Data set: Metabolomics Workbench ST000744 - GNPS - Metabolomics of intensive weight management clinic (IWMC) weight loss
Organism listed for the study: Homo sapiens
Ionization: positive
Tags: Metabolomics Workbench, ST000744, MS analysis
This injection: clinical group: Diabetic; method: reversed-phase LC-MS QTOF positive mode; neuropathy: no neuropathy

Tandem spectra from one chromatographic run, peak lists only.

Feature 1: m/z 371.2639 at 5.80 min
104.111 : 1; 118.919 : 7; 129.052 : 7; 136.927 : 3; 162.947 : 28; 184.071 : 5; 222.012 : 11; 222.025 : 3; 239.147 : 10; 241.184 : 3; 264.272 : 30; 354.347 : 2; 362.258 : 26; 362.271 : 8; 362.761 : 3; 371.265 : 100

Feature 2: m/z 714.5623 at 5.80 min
184.074 : 23; 502.505 : 3; 520.495 : 3; 542.493 : 16; 573.490 : 22; 666.483 : 27; 667.484 : 3; 703.578 : 100; 704.584 : 7

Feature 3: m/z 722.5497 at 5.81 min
184.072 : 3; 280.266 : 1; 444.216 : 1; 462.798 : 2; 502.472 : 1; 502.498 : 4; 520.511 : 7; 521.510 : 1; 652.427 : 1; 682.451 : 2; 693.018 : 5; 693.508 : 1; 720.225 : 1; 720.271 : 1; 722.550 : 100

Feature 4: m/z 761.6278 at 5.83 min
184.073 : 21; 703.575 : 100; 761.627 : 24

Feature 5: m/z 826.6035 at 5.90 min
184.074 : 13; 768.552 : 100; 826.598 : 70

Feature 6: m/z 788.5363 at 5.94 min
184.074 : 36; 361.277 : 5; 478.339 : 3; 502.336 : 7; 599.504 : 17; 603.538 : 48; 605.517 : 12; 647.502 : 88; 669.443 : 3; 728.523 : 34; 729.504 : 14; 729.585 : 5; 730.596 : 100; 778.522 : 4; 778.551 : 5

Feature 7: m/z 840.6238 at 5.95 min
184.074 : 10; 782.571 : 100; 840.622 : 25

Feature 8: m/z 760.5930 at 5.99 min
184.073 : 100; 185.079 : 12; 186.077 : 10; 597.502 : 5; 619.474 : 28; 717.449 : 11; 717.479 : 5; 751.580 : 6; 754.524 : 10

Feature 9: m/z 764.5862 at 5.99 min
184.073 : 15; 337.275 : 9; 579.534 : 6; 623.503 : 100; 706.538 : 38; 751.575 : 4

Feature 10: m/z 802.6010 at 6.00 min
146.982 : 2; 184.072 : 26; 219.173 : 20; 220.179 : 8; 597.490 : 5; 619.469 : 52; 743.460 : 51; 744.553 : 100; 785.497 : 4

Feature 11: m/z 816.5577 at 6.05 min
184.073 : 49; 185.075 : 4; 341.320 : 3; 627.540 : 19; 633.494 : 16; 645.492 : 3; 729.569 : 7; 733.556 : 7; 757.495 : 15; 758.565 : 36; 769.470 : 2; 782.563 : 2; 783.602 : 5; 799.540 : 5; 804.545 : 15; 804.574 : 9; 806.564 : 42; 807.575 : 100; 808.573 : 83; 809.584 : 25; 809.626 : 7; 813.987 : 4

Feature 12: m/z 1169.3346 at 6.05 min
725.558 : 4; 727.559 : 13; 727.572 : 17; 727.598 : 17; 751.597 : 21; 754.529 : 9; 769.466 : 9; 778.527 : 13; 805.565 : 36; 806.573 : 33; 807.579 : 18; 828.544 : 9; 828.568 : 9; 829.567 : 27; 1169.342 : 100

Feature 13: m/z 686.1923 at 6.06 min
149.024 : 23; 167.037 : 10; 205.094 : 11; 207.035 : 19; 223.066 : 19; 267.005 : 8; 279.162 : 33; 281.053 : 39; 297.091 : 20; 341.009 : 18; 355.073 : 82; 371.095 : 43; 371.115 : 10; 391.261 : 3; 391.289 : 67; 429.074 : 10; 429.093 : 6; 686.182 : 100

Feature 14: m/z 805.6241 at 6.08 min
184.073 : 38; 622.488 : 2; 746.476 : 3; 782.577 : 2; 787.620 : 1; 803.994 : 2; 805.619 : 100

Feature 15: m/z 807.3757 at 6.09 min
86.098 : 4; 125.000 : 9; 184.073 : 100; 185.075 : 40; 496.339 : 3; 497.343 : 3; 804.998 : 18

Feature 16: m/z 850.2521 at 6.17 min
184.071 : 3; 221.079 : 2; 223.068 : 3; 266.999 : 4; 281.052 : 8; 297.083 : 3; 341.016 : 8; 355.071 : 29; 355.092 : 2; 371.105 : 24; 389.116 : 2; 415.021 : 1; 429.090 : 13; 445.121 : 14; 503.090 : 3; 503.120 : 2; 577.121 : 1; 623.501 : 2; 790.570 : 2; 815.186 : 2; 815.217 : 4; 850.254 : 100

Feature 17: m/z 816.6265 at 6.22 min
184.074 : 11; 758.571 : 100; 816.619 : 23

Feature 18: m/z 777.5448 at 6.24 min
184.074 : 1; 419.256 : 1; 443.260 : 1; 478.330 : 9; 490.299 : 1; 502.255 : 1; 502.328 : 12; 503.335 : 1; 521.305 : 1; 575.502 : 5; 576.504 : 1; 637.427 : 1; 649.423 : 5; 649.930 : 1; 664.267 : 1; 713.458 : 1; 737.424 : 1; 737.447 : 1; 758.577 : 3; 761.457 : 1; 775.070 : 1; 777.540 : 100

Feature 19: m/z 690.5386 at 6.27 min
184.073 : 23; 450.295 : 1; 549.487 : 17; 575.503 : 1; 690.543 : 100

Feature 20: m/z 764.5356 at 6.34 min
579.536 : 100; 623.504 : 17; 764.543 : 58

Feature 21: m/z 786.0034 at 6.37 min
86.098 : 3; 125.000 : 7; 184.073 : 100; 185.076 : 33; 783.084 : 6

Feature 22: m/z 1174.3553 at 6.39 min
184.070 : 10; 597.450 : 3; 623.479 : 4; 746.559 : 14; 746.596 : 7; 747.488 : 3; 758.547 : 5; 758.577 : 18; 758.595 : 6; 759.569 : 7; 780.548 : 25; 780.593 : 6; 781.579 : 3; 784.574 : 100; 785.613 : 14; 806.530 : 4; 806.556 : 32; 806.582 : 48; 807.572 : 5; 808.611 : 5; 809.595 : 10; 1174.345 : 37

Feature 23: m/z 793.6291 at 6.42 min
184.073 : 48; 185.075 : 6; 652.536 : 4; 784.584 : 100; 785.588 : 94; 786.591 : 8

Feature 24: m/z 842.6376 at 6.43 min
184.073 : 11; 784.586 : 100; 842.640 : 20

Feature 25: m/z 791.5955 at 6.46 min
184.073 : 29; 185.077 : 4; 605.554 : 10; 606.554 : 100; 649.517 : 3; 650.524 : 53; 732.505 : 2; 733.609 : 4; 784.586 : 3

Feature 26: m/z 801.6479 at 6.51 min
184.072 : 32; 185.074 : 3; 186.078 : 2; 219.177 : 10; 463.327 : 3; 742.588 : 6; 743.579 : 100; 772.591 : 5; 784.587 : 18; 785.598 : 4; 794.564 : 5; 795.575 : 3; 796.578 : 6; 796.607 : 2; 797.587 : 4

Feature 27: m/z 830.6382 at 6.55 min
184.073 : 11; 647.503 : 4; 771.502 : 4; 772.589 : 100

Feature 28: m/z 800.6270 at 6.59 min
184.074 : 31; 185.076 : 4; 186.080 : 2; 742.575 : 100; 768.591 : 4; 790.565 : 4

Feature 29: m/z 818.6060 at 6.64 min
184.073 : 22; 760.586 : 100; 818.611 : 93

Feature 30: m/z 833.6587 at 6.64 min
184.073 : 100; 628.548 : 10; 649.508 : 6; 650.499 : 13; 650.526 : 28; 760.586 : 78; 761.591 : 8; 774.512 : 60

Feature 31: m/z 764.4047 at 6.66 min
184.073 : 100; 185.076 : 49; 186.077 : 52; 187.081 : 12; 579.534 : 93; 762.161 : 5

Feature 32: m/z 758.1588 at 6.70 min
125.000 : 2; 184.074 : 100; 185.076 : 7

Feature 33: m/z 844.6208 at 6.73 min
184.073 : 17; 761.592 : 7; 786.600 : 100; 835.601 : 3; 836.613 : 3; 844.627 : 79

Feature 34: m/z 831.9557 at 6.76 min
146.983 : 5; 184.072 : 70; 185.078 : 8; 341.302 : 5; 622.551 : 4; 627.536 : 4; 627.559 : 4; 648.539 : 5; 648.571 : 7; 649.516 : 97; 772.509 : 5; 772.572 : 18; 773.507 : 100; 773.585 : 19; 786.594 : 9; 786.622 : 5; 808.557 : 3; 808.600 : 4; 810.594 : 58; 811.605 : 53; 812.609 : 27; 828.989 : 3

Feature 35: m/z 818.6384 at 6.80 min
184.072 : 37; 506.356 : 3; 676.444 : 2; 677.556 : 3; 760.587 : 40; 786.603 : 7; 810.600 : 100

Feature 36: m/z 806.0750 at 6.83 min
184.073 : 13; 185.079 : 1; 447.285 : 1; 502.317 : 7; 502.345 : 5; 503.332 : 5; 506.281 : 1; 506.331 : 2; 506.359 : 7; 507.365 : 4; 603.534 : 3; 604.536 : 3; 651.534 : 3; 663.937 : 2; 664.259 : 1; 665.958 : 1; 761.444 : 1; 765.481 : 1; 786.575 : 2; 786.608 : 3; 803.501 : 1; 806.076 : 100

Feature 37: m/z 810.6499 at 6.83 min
86.097 : 4; 125.000 : 10; 184.073 : 100; 184.856 : 4; 184.963 : 6; 185.071 : 2; 185.168 : 4; 506.361 : 3; 524.371 : 8; 526.327 : 4; 627.531 : 3; 808.017 : 22

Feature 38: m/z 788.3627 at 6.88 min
86.098 : 3; 125.000 : 7; 184.073 : 100; 185.075 : 51; 186.077 : 26; 525.372 : 3; 526.376 : 2; 786.095 : 11

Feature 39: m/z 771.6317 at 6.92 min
184.073 : 25; 185.076 : 1; 341.308 : 1; 342.308 : 2; 343.313 : 1; 628.538 : 7; 629.541 : 6; 630.543 : 31; 753.619 : 1; 771.626 : 100

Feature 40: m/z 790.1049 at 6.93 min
125.000 : 4; 164.009 : 3; 184.074 : 100; 185.076 : 40; 186.078 : 32; 187.080 : 5; 605.553 : 13; 627.535 : 3; 649.517 : 31; 747.496 : 20

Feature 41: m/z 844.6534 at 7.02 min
184.073 : 15; 786.600 : 100

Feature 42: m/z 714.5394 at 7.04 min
109.097 : 1; 185.085 : 1; 275.279 : 1; 280.301 : 1; 293.275 : 1; 306.277 : 2; 313.283 : 1; 337.274 : 32; 339.308 : 1; 369.342 : 1; 376.278 : 1; 378.277 : 19; 441.325 : 9; 460.276 : 2; 460.315 : 1; 551.500 : 17; 555.517 : 3; 573.520 : 14; 599.494 : 3; 696.560 : 2; 697.451 : 1; 714.546 : 100

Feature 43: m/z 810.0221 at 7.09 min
184.074 : 100; 626.523 : 4; 750.517 : 7; 808.015 : 3

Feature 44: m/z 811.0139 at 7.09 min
124.999 : 3; 184.073 : 100; 185.076 : 4

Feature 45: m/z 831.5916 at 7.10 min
184.072 : 37; 185.073 : 4; 264.275 : 4; 467.376 : 8; 534.525 : 12; 534.551 : 4; 535.509 : 3; 535.538 : 30; 552.538 : 18; 553.527 : 8; 553.543 : 35; 603.536 : 6; 746.631 : 3; 772.491 : 6; 772.548 : 5; 772.590 : 8; 773.619 : 100; 787.617 : 5; 812.615 : 3; 813.678 : 12; 831.593 : 84

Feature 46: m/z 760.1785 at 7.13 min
124.999 : 4; 184.073 : 100; 185.075 : 15; 742.629 : 5; 758.218 : 2

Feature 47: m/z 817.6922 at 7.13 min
184.072 : 45; 185.077 : 3; 634.522 : 3; 758.519 : 19; 759.637 : 100; 760.588 : 2; 761.589 : 32

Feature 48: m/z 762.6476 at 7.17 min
86.098 : 3; 125.000 : 8; 184.073 : 100; 185.075 : 3; 492.345 : 4; 510.355 : 6; 579.533 : 3; 760.172 : 13

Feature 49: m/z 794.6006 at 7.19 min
184.074 : 12; 653.552 : 51; 794.597 : 100

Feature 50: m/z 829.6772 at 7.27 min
125.000 : 1; 184.073 : 18; 185.077 : 1; 385.275 : 3; 386.274 : 3; 444.320 : 2; 445.325 : 2; 508.284 : 1; 688.555 : 1; 688.596 : 1; 728.527 : 1; 728.571 : 1; 770.524 : 1; 770.600 : 1; 771.589 : 1; 771.619 : 2; 793.643 : 1; 826.546 : 1; 829.671 : 100

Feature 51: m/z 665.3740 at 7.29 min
159.080 : 7; 215.145 : 9; 223.055 : 3; 241.061 : 6; 259.070 : 2; 271.209 : 7; 279.118 : 5; 297.123 : 6; 305.029 : 4; 315.144 : 5; 335.175 : 5; 361.097 : 5; 417.151 : 3; 511.195 : 3; 511.212 : 4; 549.256 : 5; 567.262 : 48; 605.318 : 47; 623.327 : 100; 630.547 : 6; 648.560 : 3; 665.375 : 49

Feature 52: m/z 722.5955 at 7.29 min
579.536 : 11; 580.539 : 15; 581.541 : 100

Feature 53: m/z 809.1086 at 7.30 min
184.072 : 77; 579.535 : 13; 605.552 : 9; 624.566 : 36; 624.585 : 15; 625.574 : 94; 626.548 : 18; 626.579 : 15; 627.526 : 13; 627.536 : 10; 668.580 : 9; 748.558 : 18; 748.581 : 25; 749.563 : 100; 750.509 : 22; 750.553 : 28; 750.581 : 33; 751.518 : 23; 784.606 : 14; 790.630 : 12; 806.562 : 10; 809.109 : 83

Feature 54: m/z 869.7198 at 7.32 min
184.072 : 15; 811.666 : 100; 869.719 : 21

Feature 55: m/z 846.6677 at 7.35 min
184.073 : 11; 788.617 : 100; 846.662 : 35

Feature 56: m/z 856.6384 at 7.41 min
184.073 : 15; 796.639 : 8; 798.635 : 79; 856.647 : 100

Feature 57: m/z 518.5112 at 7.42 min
89.062 : 7; 133.080 : 1; 151.097 : 41; 159.061 : 6; 319.278 : 9; 518.515 : 100

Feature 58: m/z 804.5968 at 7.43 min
184.072 : 77; 185.075 : 14; 186.083 : 5; 361.275 : 18; 387.292 : 10; 413.267 : 11; 413.302 : 6; 414.264 : 12; 418.316 : 5; 444.333 : 9; 484.268 : 5; 621.480 : 26; 663.570 : 9; 745.480 : 14; 746.600 : 15; 746.618 : 11; 773.658 : 5; 786.618 : 6; 795.634 : 6; 796.633 : 5; 796.646 : 4; 804.591 : 100

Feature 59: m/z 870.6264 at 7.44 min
184.074 : 8; 687.563 : 4; 811.562 : 15; 812.620 : 77; 814.656 : 2; 870.639 : 100

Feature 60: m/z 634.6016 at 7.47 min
203.182 : 5; 257.249 : 3; 269.228 : 6; 287.239 : 12; 311.261 : 3; 313.275 : 100; 335.260 : 5; 337.274 : 11; 339.289 : 13; 361.272 : 16; 599.503 : 25; 617.516 : 35

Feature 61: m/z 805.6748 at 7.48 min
143.152 : 1; 184.072 : 12; 185.078 : 1; 359.260 : 1; 414.277 : 1; 622.493 : 2; 622.621 : 2; 664.578 : 1; 746.509 : 1; 746.609 : 3; 747.609 : 3; 749.570 : 1; 800.679 : 1; 805.668 : 100

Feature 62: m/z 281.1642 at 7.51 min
121.029 : 4; 122.031 : 4; 123.034 : 4; 149.023 : 56; 150.027 : 84; 151.028 : 100; 205.084 : 3; 206.089 : 8; 207.091 : 20; 281.166 : 27

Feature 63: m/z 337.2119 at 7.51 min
59.063 : 100; 337.211 : 50
